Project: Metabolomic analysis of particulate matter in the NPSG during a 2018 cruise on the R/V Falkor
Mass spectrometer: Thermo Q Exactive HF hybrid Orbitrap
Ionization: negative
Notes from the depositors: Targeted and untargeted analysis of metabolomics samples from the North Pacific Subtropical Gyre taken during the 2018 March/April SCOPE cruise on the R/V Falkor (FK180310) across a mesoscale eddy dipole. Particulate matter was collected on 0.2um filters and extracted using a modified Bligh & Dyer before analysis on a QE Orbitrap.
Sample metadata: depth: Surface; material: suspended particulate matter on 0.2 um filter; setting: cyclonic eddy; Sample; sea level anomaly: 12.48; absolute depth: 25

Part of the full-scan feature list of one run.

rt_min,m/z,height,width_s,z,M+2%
20.89,508.836,7.9e5,38,-,-
20.90,314.900,6.2e6,83,-,-
20.90,442.867,9.4e5,63,-,-
20.90,780.745,7.7e5,27,-,-
20.93,507.836,1.8e6,81,-,-
20.96,312.915,7.7e6,89,-,-
20.96,206.950,5.9e6,102,1,-
20.96,368.884,3.0e6,62,-,-
20.96,792.242,1.3e6,31,-,-
20.96,621.793,1.2e6,71,-,-
20.96,683.775,9.4e5,15,-,-
20.98,506.833,2.8e7,83,-,-
20.98,401.871,6.5e6,83,1,-
20.98,844.722,3.4e6,44,1,-
20.98,601.803,3.4e6,75,-,-
20.98,362.892,3.0e6,65,-,-
20.98,560.317,2.2e6,49,2,-
20.98,468.856,1.7e6,83,-,-
20.98,590.816,1.7e6,58,-,-
20.98,547.829,1.1e6,58,-,-
20.98,580.814,9.3e5,48,-,-
20.98,866.715,8.4e5,32,-,-
20.98,655.787,7.1e5,21,-,-
21.01,295.907,3.2e6,93,-,-
21.01,164.963,1.2e6,110,-,-
21.01,315.402,6.8e5,26,-,-
21.02,80.011,8.1e6,105,1,-
21.02,335.900,3.1e6,94,-,-
21.02,348.888,2.5e6,63,-,-
21.02,145.983,2.0e6,117,-,-
21.02,767.415,1.9e6,36,-,-
21.04,367.882,5.1e7,73,-,-
21.04,546.825,1.5e7,82,-,-
21.04,632.793,1.2e7,50,1,-
21.04,738.758,8.1e6,50,-,-
21.04,771.744,7.4e6,48,-,-
21.04,526.828,4.6e6,58,-,-
21.04,666.281,2.6e6,48,-,-
21.04,686.277,2.3e6,41,1,-
21.04,655.288,1.2e6,45,-,-
21.05,824.726,2.0e7,58,1,-
21.05,685.775,1.1e7,50,-,-
21.05,732.093,2.3e6,38,-,-
21.05,719.264,2.2e6,51,2,-
21.05,877.708,2.0e6,45,-,-
21.05,838.058,1.7e6,4,-,-
21.05,813.732,1.4e6,42,-,-
21.05,860.047,1.0e6,12,-,-
21.05,684.109,9.1e5,4,-,-
21.05,646.791,7.0e5,25,-,-
21.07,165.973,1.4e6,50,-,-
21.07,245.958,1.3e6,39,-,-
21.07,789.739,8.1e5,26,-,-
21.07,782.075,7.9e5,10,-,-
21.08,128.979,9.9e5,63,-,-
21.08,716.789,8.3e5,26,-,-
21.08,674.802,7.9e5,14,-,-
21.10,140.977,7.2e6,101,-,-
21.10,100.000,1.8e6,49,-,-
21.10,420.864,8.6e5,55,-,-
21.11,648.119,1.1e6,26,-,-
21.12,400.868,1.3e8,88,-,-
21.12,334.897,8.2e7,101,-,-
21.12,294.904,8.1e7,101,-,-
21.12,347.886,5.2e7,78,-,-
21.12,440.861,3.7e7,93,-,-
21.12,401.370,5.6e6,58,-,-
21.12,654.788,5.4e6,57,-,-
21.12,683.440,3.3e6,36,-,-
21.12,107.035,2.2e6,8,-,-
21.12,789.405,2.0e6,42,-,-
21.12,68.013,2.0e6,7,-,-
21.12,91.029,1.9e6,6,-,-
21.12,739.260,1.6e6,44,-,-
21.12,92.024,1.2e6,5,-,-
21.12,148.051,1.0e6,5,-,-
21.12,136.051,1.0e6,5,-,-
21.12,95.024,7.7e5,6,-,-
21.12,124.001,7.3e5,71,-,-
21.12,81.045,7.3e5,6,-,-
21.12,163.062,7.2e5,6,-,-
21.12,124.051,6.8e5,5,-,-
21.14,144.974,2.5e7,67,-,-
21.14,190.954,4.3e6,104,-,-
21.14,270.929,7.1e5,77,-,-
21.17,749.762,1.3e6,50,-,-
21.18,559.815,1.5e7,59,-,-
21.18,453.851,6.1e6,61,-,-
21.18,311.931,4.8e6,37,-,-
21.18,296.919,3.7e6,79,-,-
21.18,652.790,2.9e6,64,-,-
21.18,754.083,2.8e6,37,-,-
21.18,802.740,2.8e6,48,-,-
21.18,696.775,2.6e6,48,-,-
21.18,417.895,2.5e6,30,-,-
21.18,633.295,1.8e6,51,-,-
21.18,580.313,1.6e6,54,-,-
21.18,295.405,1.4e6,73,-,-
21.18,60.983,1.1e6,10,-,-
21.18,826.731,1.1e6,50,-,-
21.18,454.352,9.0e5,24,-,-
21.18,864.718,8.4e5,50,-,-
21.20,612.797,4.1e7,60,1,3
21.20,122.966,3.8e7,115,-,-
21.20,718.762,1.6e7,50,-,-
21.20,665.780,1.6e7,50,1,-
21.20,579.811,1.1e7,50,-,-
21.20,613.299,2.6e6,50,-,-
21.20,161.975,2.1e6,41,-,-
21.20,686.778,1.2e6,44,-,-
21.20,732.428,7.1e5,35,-,-
21.21,60.008,4.3e6,63,-,-
21.21,256.927,4.0e6,104,-,-
21.21,792.743,7.6e5,26,-,-
21.21,873.378,7.3e5,33,-,-
21.23,100.984,3.9e7,86,1,-
21.23,183.983,1.3e6,48,-,-
21.23,739.760,1.2e6,47,-,-
21.23,845.225,7.8e5,33,-,-
21.24,348.388,4.7e6,67,-,-
21.24,271.938,4.5e6,40,1,-
21.24,205.965,2.7e6,45,-,-
21.24,758.751,1.6e6,49,-,-
21.24,643.797,1.5e6,47,-,-
21.24,772.246,1.5e6,36,2,-
21.24,483.867,1.2e6,29,-,-
21.24,767.749,7.3e5,28,-,-
21.26,791.740,5.6e6,42,-,-
21.26,368.384,4.7e6,64,-,-
21.26,377.902,3.6e6,34,-,-
21.26,707.769,2.4e6,51,-,-
21.26,825.228,9.7e5,43,-,-
21.26,719.096,7.8e5,23,-,-
21.26,780.741,7.1e5,18,-,-
21.27,184.967,8.0e6,107,-,-
21.27,96.987,5.1e6,71,-,-
21.27,480.853,1.1e6,67,-,-
21.27,661.452,7.7e5,18,-,-
21.30,402.884,2.6e6,64,-,-
21.30,621.818,1.3e6,8,-,-
21.30,61.001,1.1e6,23,-,-
21.30,230.947,9.0e5,38,-,-
21.32,166.957,1.7e7,116,-,-
21.32,269.928,9.1e5,81,-,-
21.32,663.807,8.2e5,10,-,-
21.36,852.711,1.4e6,11,-,-
21.37,150.962,1.4e6,102,-,-
21.37,378.886,1.4e6,82,-,-
21.39,537.833,8.0e5,7,-,-
21.40,84.990,2.1e6,83,-,-
21.40,568.835,7.6e5,4,-,-
21.42,92.024,1.0e6,20,-,-
21.42,82.029,9.7e5,8,-,-
21.42,694.766,6.8e5,22,-,-
21.43,106.040,7.5e6,15,-,-
21.43,746.747,2.1e6,42,-,-
21.43,832.713,1.1e6,21,-,-
21.43,105.045,7.5e5,9,-,-
21.43,60.870,6.8e5,12,-,-
21.46,662.774,1.7e6,8,-,-
21.46,556.806,8.2e5,10,-,-
21.48,620.784,4.3e6,23,-,-
21.48,779.731,2.1e6,22,-,-
21.48,587.798,1.9e6,20,-,-
21.48,409.357,9.0e5,13,-,-
21.49,484.851,4.8e6,92,1,-
21.49,567.802,3.0e6,22,-,-
21.49,693.762,2.7e6,20,-,-
21.49,734.736,1.5e6,10,-,-
21.49,296.908,1.4e6,98,-,-
21.49,799.727,1.4e6,25,-,-
21.49,116.958,9.5e5,20,-,-
21.51,408.855,8.5e6,22,-,-
21.51,416.842,7.9e6,13,-,-
21.51,310.878,6.9e6,12,-,-
21.51,355.873,6.8e6,15,-,-
21.51,350.870,6.7e6,18,1,-
21.51,244.906,6.5e6,13,-,-
21.51,375.869,6.2e6,16,1,-
21.51,456.835,4.6e6,14,-,-
21.51,204.913,4.2e6,14,-,-
21.51,673.767,3.5e6,24,-,-
21.51,628.771,3.5e6,14,-,-
21.51,522.807,3.4e6,14,-,-
21.51,640.780,2.5e6,24,-,-
21.51,840.700,2.5e6,15,-,-
21.51,726.749,2.4e6,27,-,-
21.51,562.799,2.2e6,21,-,-
21.51,178.933,2.2e6,12,-,-
21.51,160.949,1.1e6,16,-,-
21.51,609.791,9.7e5,17,-,-
21.51,500.826,9.1e5,12,-,-
21.51,182.931,8.8e5,12,-,-
21.51,138.941,8.1e5,13,-,-
